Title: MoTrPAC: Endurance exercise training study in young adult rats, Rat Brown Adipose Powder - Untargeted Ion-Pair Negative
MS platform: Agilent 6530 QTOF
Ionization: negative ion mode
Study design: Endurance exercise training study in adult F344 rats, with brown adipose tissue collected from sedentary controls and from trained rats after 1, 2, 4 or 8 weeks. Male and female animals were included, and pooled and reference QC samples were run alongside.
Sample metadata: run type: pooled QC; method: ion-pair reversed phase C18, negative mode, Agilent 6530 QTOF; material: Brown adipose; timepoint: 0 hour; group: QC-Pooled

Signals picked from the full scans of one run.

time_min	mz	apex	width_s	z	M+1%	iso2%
6.74	560.016	3.5e3	7	-	-	-
6.74	1038.949	3.2e3	6	-	-	-
6.74	580.982	2.8e3	16	-	-	-
6.74	916.995	2.7e3	5	-	-	-
6.74	1007.010	2.6e3	4	-	-	-
6.74	626.043	2.3e3	8	-	-	-
6.74	308.929	2.2e3	6	-	-	-
6.74	560.949	2.2e3	8	-	-	-
6.75	398.940	1.1e4	6	-	-	-
6.75	268.978	1.0e4	7	-	-	-
6.75	1097.019	9.9e3	5	1	33	-
6.75	897.008	9.6e3	4	-	-	-
6.75	286.948	9.6e3	6	-	-	-
6.75	724.995	9.5e3	6	-	-	-
6.75	1091.004	8.9e3	5	1	51	20
6.75	925.007	8.5e3	5	1	37	-
6.75	634.991	8.5e3	6	1	13	-
6.75	746.978	8.5e3	6	1	20	-
6.75	570.954	8.2e3	5	-	-	-
6.75	328.996	8.2e3	5	-	-	-
6.75	797.045	8.0e3	5	-	-	-
6.75	918.992	7.9e3	5	-	-	-
6.75	828.988	7.1e3	6	1	20	-
6.75	1112.988	6.9e3	5	1	27	-
6.75	574.964	6.8e3	6	-	-	-
6.75	656.974	6.2e3	6	-	-	-
6.75	991.040	6.0e3	5	-	-	-
6.75	742.967	5.3e3	4	-	-	-
6.75	940.973	4.8e3	6	-	-	-
6.75	1022.983	4.5e3	5	-	-	-
6.75	572.953	4.5e3	4	-	-	-
6.75	666.058	4.5e3	5	-	-	-
6.75	1108.978	4.4e3	4	-	-	-
6.75	288.943	4.4e3	7	-	-	-
6.75	1016.967	4.4e3	6	1	36	-
6.75	420.923	4.3e3	5	-	-	-
6.75	400.936	4.2e3	4	-	-	-
6.75	732.026	4.2e3	5	-	-	-
6.75	380.978	4.0e3	5	-	-	-
6.75	470.901	3.9e3	5	-	-	-
6.75	822.972	3.8e3	5	-	-	-
6.75	592.936	3.7e3	6	-	-	-
6.75	936.963	3.6e3	4	-	-	-
6.75	250.973	3.6e3	5	-	-	-
6.75	764.950	3.5e3	5	-	-	-
6.75	1179.018	3.4e3	4	1	41	-
6.75	494.045	3.3e3	8	-	-	-
6.75	850.970	3.2e3	6	-	-	-
6.75	844.956	3.1e3	7	-	-	-
6.75	1119.001	3.0e3	5	-	-	-
6.75	468.903	3.0e3	5	-	-	-
6.75	1194.996	2.9e3	4	-	-	-
6.75	1134.965	2.8e3	6	-	-	-
6.75	994.985	2.5e3	4	-	-	-
6.75	985.024	2.5e3	5	-	-	-
6.75	298.886	2.4e3	6	-	-	-
6.75	668.929	2.2e3	4	-	-	-
6.75	570.281	2.1e3	4	-	-	-
6.77	752.994	4.3e3	7	-	-	-
6.77	464.927	3.9e3	7	-	-	-
6.77	672.943	3.0e3	7	-	-	-
6.77	946.990	2.9e3	5	-	-	-
6.77	768.960	2.8e3	7	-	-	-
6.77	787.150	2.6e3	8	-	-	-
6.77	396.037	2.5e3	7	-	-	-
6.77	1001.004	2.2e3	5	-	-	-
6.77	292.889	2.1e3	5	-	-	-
6.79	502.989	6.3e3	6	-	-	-
6.79	524.971	4.1e3	5	-	-	-
6.79	679.012	3.7e3	6	-	-	-
6.79	504.984	3.3e3	8	-	-	-
6.79	513.016	3.0e3	16	-	-	-
6.79	137.987	2.4e3	9	-	-	-
6.79	526.967	2.3e3	3	-	-	-
6.80	435.022	1.0e4	6	1	14	41
6.80	373.024	9.1e3	8	-	-	-
6.80	379.040	6.9e3	7	-	-	-
6.80	395.005	6.7e3	9	-	-	-
6.80	506.997	5.6e3	6	-	-	-
6.80	611.043	5.4e3	5	-	-	-
6.80	313.004	4.7e3	6	-	-	-
6.80	319.018	3.6e3	7	-	-	-
6.82	439.030	7.2e3	8	1	18	-
6.82	499.052	4.5e3	7	-	-	-
6.82	1024.042	3.7e3	5	-	-	-
6.82	352.956	3.7e3	14	-	-	-
6.82	220.978	2.6e3	12	-	-	-
6.82	633.025	2.6e3	6	-	-	-
6.82	323.029	2.2e3	7	-	-	-
6.84	389.037	1.1e4	6	1	24	49
6.84	387.059	1.1e4	7	-	-	-
6.84	185.043	7.9e3	8	-	-	-
6.84	265.003	7.8e3	6	-	-	-
6.84	457.003	7.3e3	9	-	-	-
6.84	311.072	6.9e3	6	-	-	-
6.84	495.080	6.5e3	4	1	25	24
6.84	445.047	6.0e3	6	1	20	-
6.84	565.059	5.7e3	6	-	-	-
6.84	561.051	4.4e3	5	-	-	-
6.84	583.031	3.9e3	6	-	-	-
6.84	434.348	3.8e3	5	-	-	-
6.84	300.985	3.5e3	11	-	-	-
6.84	458.998	3.4e3	5	1	23	-
6.84	549.093	3.2e3	6	-	-	-
6.84	385.050	2.9e3	6	-	-	-
6.85	557.113	5.5e3	5	-	-	-
6.85	345.012	5.5e3	5	-	-	-
6.85	481.128	5.3e3	4	-	-	-
6.85	619.112	5.0e3	4	-	-	-
6.85	437.101	4.6e3	5	-	-	-
6.85	513.087	4.5e3	6	-	-	-
6.85	449.057	4.3e3	5	-	-	-
6.85	515.065	4.2e3	4	-	-	-
6.85	601.140	4.1e3	5	-	-	-
6.85	521.033	3.7e3	6	-	-	-
6.85	393.076	3.4e3	6	-	-	-
6.85	471.038	2.8e3	6	-	-	-
6.85	347.010	2.7e3	6	-	-	-
6.85	621.108	2.7e3	3	-	-	-
6.85	201.009	2.6e3	4	-	-	-
6.85	267.046	2.3e3	5	-	-	-
6.85	575.088	2.2e3	5	-	-	-
6.87	218.982	7.8e3	9	-	-	-
6.87	189.040	5.4e3	6	-	-	-
6.87	426.078	4.6e3	8	-	-	-
6.87	425.033	4.6e3	8	-	-	-
6.87	188.018	3.4e3	5	-	-	-
6.87	743.122	3.1e3	5	-	-	-
6.87	427.015	2.7e3	7	-	-	-
6.87	308.031	2.4e3	7	-	-	-
6.87	467.027	2.3e3	7	-	-	-
6.89	178.845	1.0e4	6	-	-	-
6.89	180.842	9.5e3	7	-	-	-
6.89	132.924	8.0e3	7	-	-	-
6.89	115.921	5.4e3	6	-	-	-
6.89	346.058	4.8e3	4	-	-	-
6.89	100.934	3.9e3	9	-	-	-
6.89	382.052	3.9e3	11	-	-	-
6.89	385.024	2.8e3	9	-	-	-
6.89	141.915	2.5e3	4	-	-	-
6.89	255.984	2.4e3	21	-	-	-
6.90	374.050	3.6e3	5	-	-	-
6.90	450.037	2.9e3	7	-	-	-
6.90	532.033	2.6e3	4	-	-	-
6.90	131.945	2.4e3	19	-	-	-
6.92	338.032	1.1e4	6	-	-	-
6.92	467.074	7.0e3	7	-	-	-
6.92	324.008	6.2e3	6	-	-	-
6.92	489.056	4.6e3	6	-	-	-
6.92	488.014	4.1e3	7	-	-	-
6.92	412.027	4.0e3	6	-	-	-
6.92	111.948	3.8e3	6	-	-	-
6.92	285.977	3.7e3	6	-	-	-
6.92	106.981	3.5e3	5	-	-	-
6.92	321.087	3.1e3	6	-	-	-
6.92	549.021	3.0e3	8	-	-	-
6.92	481.056	2.3e3	8	-	-	-
6.92	519.032	2.2e3	4	-	-	-
6.92	235.039	2.1e3	5	-	-	-
6.94	248.022	1.1e4	6	-	-	-
6.94	555.035	8.3e3	5	-	-	-
6.94	533.052	7.8e3	5	-	-	-
6.94	406.011	7.5e3	6	-	-	-
6.94	79.958	5.7e3	6	-	-	-
6.94	281.959	5.2e3	6	-	-	-
6.94	330.025	4.5e3	6	-	-	-
6.94	1087.021	4.4e3	6	-	-	-
6.94	437.029	4.0e3	5	-	-	-
6.94	423.984	3.8e3	6	-	-	-
6.94	534.252	3.7e3	4	-	-	-
6.94	283.956	3.1e3	6	-	-	-
6.94	577.016	3.1e3	12	-	-	-
6.94	584.268	3.1e3	4	-	-	-
6.94	560.305	2.5e3	4	-	-	-
6.94	457.986	2.4e3	6	-	-	-
6.94	363.963	2.3e3	8	-	-	-
6.94	425.981	2.3e3	4	-	-	-
6.95	733.060	1.1e4	6	1	23	17
6.95	455.146	9.1e3	5	-	-	-
6.95	263.991	3.4e3	8	-	-	-
6.95	324.087	3.2e3	12	-	-	-
6.95	667.083	3.0e3	7	-	-	-
6.95	465.952	2.6e3	7	-	-	-
6.95	739.080	2.5e3	6	-	-	-
6.95	530.003	2.3e3	7	-	-	-
6.97	372.047	8.3e3	6	-	-	-
6.97	755.043	8.3e3	6	-	-	-
6.97	777.025	3.9e3	6	-	-	-
6.97	403.977	3.6e3	8	-	-	-
6.97	460.134	3.6e3	4	-	-	-
6.97	560.021	3.5e3	11	-	-	-
6.97	477.128	3.1e3	4	-	-	-
6.97	124.008	2.8e3	12	-	-	-
6.97	677.136	2.1e3	4	-	-	-
6.99	310.102	6.9e3	6	-	-	-
6.99	290.959	6.5e3	10	-	-	-
6.99	110.986	4.7e3	8	-	-	-
6.99	701.112	4.0e3	7	1	40	-
6.99	485.980	3.8e3	9	-	-	-
6.99	409.991	3.2e3	8	-	-	-
6.99	491.996	2.3e3	13	-	-	-
6.99	386.090	2.2e3	7	-	-	-
6.99	422.095	2.2e3	5	-	-	-
6.99	226.926	2.1e3	8	-	-	-
7.00	780.176	4.8e3	6	1	41	-
7.00	304.981	2.9e3	8	-	-	-
7.00	394.030	2.8e3	9	-	-	-
7.00	378.977	2.8e3	13	-	-	-
7.00	521.984	2.6e3	6	-	-	-
7.00	244.962	2.4e3	5	-	-	-
7.00	351.098	2.4e3	4	-	-	-
7.02	318.048	3.3e3	4	-	-	-
7.02	296.973	3.2e3	13	-	-	-
7.04	283.998	8.7e3	6	1	30	-
7.04	140.083	7.3e3	6	-	-	-
7.04	266.076	5.6e3	6	-	-	-
7.04	269.051	5.2e3	5	-	-	-
7.04	372.960	4.9e3	14	-	-	-
7.04	364.046	4.3e3	5	-	-	-
7.04	288.058	3.4e3	6	-	-	-
7.04	454.962	2.9e3	11	-	-	-
7.04	282.043	2.8e3	5	-	-	-
7.04	304.031	2.7e3	6	-	-	-
7.04	206.055	2.3e3	5	-	-	-
7.04	516.959	2.2e3	10	-	-	-
7.05	291.077	6.4e3	7	-	-	-
7.05	342.063	2.5e3	6	-	-	-
7.05	394.960	2.3e3	19	-	-	-
7.07	715.129	3.4e3	5	1	33	-
7.07	514.980	2.3e3	11	-	-	-
7.09	219.978	5.1e3	9	-	-	-
7.09	416.982	4.3e3	11	-	-	-
7.09	440.963	4.0e3	10	1	46	-
7.09	134.895	3.0e3	8	-	-	-
7.09	469.029	2.4e3	9	-	-	-
7.10	474.968	4.3e3	13	-	-	-
7.10	392.966	4.2e3	12	-	-	-
7.10	580.987	3.9e3	9	-	-	-
7.10	176.988	3.8e3	8	-	-	-
7.10	456.994	2.9e3	12	-	-	-
7.10	334.977	2.8e3	17	-	-	-
7.10	522.964	2.7e3	10	-	-	-
7.10	258.992	2.7e3	10	-	-	-
7.10	360.069	2.6e3	11	-	-	-
7.10	383.984	2.3e3	10	-	-	-
7.10	558.960	2.2e3	4	-	-	-
7.12	505.001	7.9e3	9	1	25	-
7.12	305.024	7.7e3	10	-	-	-
7.12	398.982	7.3e3	11	-	-	-
7.12	387.026	6.5e3	9	-	-	-
7.12	498.984	6.3e3	10	1	29	-
7.12	463.013	6.1e3	11	-	-	-
7.12	480.985	5.7e3	10	1	27	-
7.12	358.947	5.5e3	11	-	-	-
7.12	143.992	4.5e3	10	-	-	-
7.12	587.004	4.0e3	7	-	-	-
7.12	434.952	3.8e3	10	1	40	-
7.12	516.955	3.8e3	11	1	41	62
7.12	347.013	3.5e3	7	-	-	-
7.12	243.027	3.3e3	6	-	-	-
7.12	368.153	3.0e3	10	-	-	-
7.12	282.958	3.0e3	11	-	-	-
7.12	223.020	2.9e3	10	-	-	-
7.12	319.953	2.6e3	16	-	-	-
7.12	556.968	2.6e3	11	-	-	-
7.12	425.975	2.4e3	7	-	-	-
7.12	302.039	2.4e3	5	-	-	-
7.12	507.975	2.4e3	10	-	-	-
7.12	364.963	2.2e3	7	-	-	-
7.14	340.996	1.1e4	10	-	-	-
7.14	374.993	5.8e3	55	-	-	-
7.14	598.957	2.8e3	9	-	-	-
7.14	117.929	2.8e3	12	-	-	-
7.14	476.958	2.3e3	5	-	-	-
7.15	993.130	5.9e3	5	-	-	-
7.15	119.947	4.0e3	11	-	-	-
7.17	204.975	9.9e3	5	-	-	-
7.17	248.966	8.8e3	6	-	-	-
7.17	774.097	8.4e3	8	1	30	-
7.17	125.019	7.0e3	5	-	-	-
7.17	796.074	3.2e3	9	-	-	-
7.17	220.974	3.1e3	5	-	-	-
7.17	718.022	2.9e3	9	-	-	-
7.17	856.099	2.7e3	10	-	-	-
7.17	906.134	2.6e3	5	-	-	-
7.17	783.063	2.5e3	10	-	-	-
7.17	730.089	2.2e3	11	-	-	-
7.17	407.964	2.1e3	4	-	-	-
7.19	698.078	9.3e3	9	1	27	-
7.19	655.995	3.3e3	11	-	-	-
7.19	778.042	2.8e3	9	-	-	-
7.19	673.595	2.8e3	7	-	-	-
7.19	952.111	2.3e3	6	-	-	-
7.20	576.031	8.7e3	8	1	21	42
7.20	1012.630	8.3e3	8	2	96	-
7.20	963.153	4.8e3	9	1	38	-
7.20	551.043	2.8e3	8	2	51	-
7.22	982.152	7.2e3	8	1	37	-
7.22	831.117	4.8e3	7	-	-	-
7.22	408.012	4.0e3	6	-	-	-
7.22	787.117	2.7e3	10	1	72	-
7.24	319.044	8.7e3	11	-	-	-
7.24	859.137	6.6e3	5	1	31	23
7.24	954.615	4.6e3	8	2	77	-
7.24	603.049	4.6e3	7	-	-	-
7.24	700.076	4.5e3	9	-	-	-
7.24	820.092	3.6e3	10	1	37	-
7.24	727.102	2.8e3	9	-	-	-
7.24	681.075	2.7e3	8	2	77	-
7.24	951.606	2.6e3	7	-	-	-
7.24	1026.628	2.2e3	8	-	-	-
7.25	782.061	8.6e3	10	-	-	-
7.25	1015.638	7.8e3	8	2	84	-
7.25	922.131	6.9e3	10	1	40	-
7.25	638.024	6.9e3	10	1	26	-
7.25	802.030	4.6e3	8	-	-	-
7.25	673.094	4.5e3	9	-	-	-
7.25	559.028	4.2e3	8	2	56	-
7.25	1064.625	3.4e3	8	2	82	-
7.25	962.597	2.9e3	8	-	-	-
7.25	1023.623	2.7e3	8	2	78	-
7.25	620.053	2.7e3	5	-	-	-
7.25	800.027	2.5e3	10	-	-	-
7.27	726.041	5.0e3	6	-	-	-
7.27	119.947	3.4e3	7	-	-	-
7.27	281.006	2.7e3	5	-	-	-
7.27	826.107	2.7e3	10	-	-	-
7.27	944.119	2.3e3	12	-	-	-
7.30	1023.102	3.6e3	5	-	-	-
7.30	1029.120	3.0e3	8	-	-	-
7.32	237.953	3.3e3	16	-	-	-
7.32	1105.104	2.5e3	7	-	-	-
7.34	385.041	7.4e3	5	-	-	-
7.34	219.979	7.2e3	37	-	-	-
7.34	222.953	3.0e3	6	-	-	-
7.34	511.009	2.4e3	7	-	-	-
7.34	990.130	2.2e3	4	1	46	-
7.35	667.079	8.9e3	6	1	24	-
7.35	420.018	7.1e3	8	-	-	-
7.35	429.007	4.8e3	7	-	-	-
7.35	582.076	3.9e3	8	-	-	-
7.35	480.035	3.8e3	9	-	-	-
7.35	319.955	2.6e3	38	-	-	-
7.35	485.978	2.5e3	7	-	-	-
7.35	604.055	2.4e3	7	-	-	-
7.35	968.147	2.4e3	6	-	-	-
7.35	492.000	2.2e3	8	-	-	-
7.37	421.971	1.0e4	8	-	-	-
7.37	426.031	9.7e3	9	1	16	-
7.37	344.027	9.0e3	8	-	-	-
7.37	502.016	5.0e3	9	1	39	-
7.37	508.033	4.6e3	10	-	-	-
7.37	343.999	4.1e3	12	-	-	-
7.37	437.985	3.2e3	9	-	-	-
7.37	519.987	2.7e3	13	-	-	-
7.39	322.114	1.0e4	5	-	-	-
7.39	720.105	3.0e3	7	1	62	-
7.39	523.998	2.8e3	7	-	-	-
7.40	358.948	4.6e3	27	-	-	-
7.40	507.975	3.5e3	13	-	-	-
7.40	99.927	2.9e3	29	-	-	-
7.40	676.119	2.7e3	7	-	-	-
7.42	440.087	7.5e3	6	1	22	-
7.42	498.985	6.8e3	29	-	-	-
7.42	416.983	5.0e3	34	-	-	-
7.42	438.993	2.5e3	11	-	-	-
7.42	732.108	2.5e3	11	-	-	-
7.42	464.988	2.3e3	6	-	-	-
7.44	722.101	6.2e3	8	1	29	-
7.44	404.089	5.8e3	5	1	35	-
7.44	516.956	4.7e3	31	1	27	-
7.44	456.996	3.9e3	30	-	-	-
7.44	522.969	3.8e3	31	-	-	-
7.44	546.989	2.8e3	27	-	-	-
7.44	310.202	2.5e3	35	-	-	-
7.45	463.013	8.6e3	30	-	-	-
7.45	387.027	7.2e3	8	-	-	-
7.45	316.980	7.0e3	36	-	-	-
7.45	474.970	4.4e3	35	-	-	-
7.45	434.952	4.1e3	26	-	-	-
7.45	119.948	3.8e3	25	-	-	-
7.45	598.959	3.5e3	28	1	28	-
7.45	558.965	2.2e3	6	-	-	-
7.45	501.959	2.1e3	25	-	-	-
7.47	59.015	1.1e4	39	-	-	-
7.47	400.982	4.2e3	36	-	-	-
7.47	117.930	2.6e3	25	-	-	-
7.47	506.005	2.3e3	30	-	-	-
7.49	210.045	5.9e3	6	-	-	-
7.49	103.041	2.8e3	20	-	-	-
7.49	540.968	2.4e3	17	-	-	-
7.50	236.972	7.1e3	35	-	-	-
7.50	335.104	4.2e3	7	-	-	-
7.50	262.051	3.0e3	6	-	-	-
7.50	326.987	2.4e3	7	-	-	-
7.50	524.979	2.4e3	19	-	-	-
7.50	382.986	2.4e3	22	-	-	-
7.52	497.003	6.0e3	11	-	-	-
7.52	572.991	5.0e3	14	-	-	-
7.52	348.970	4.1e3	10	-	-	-
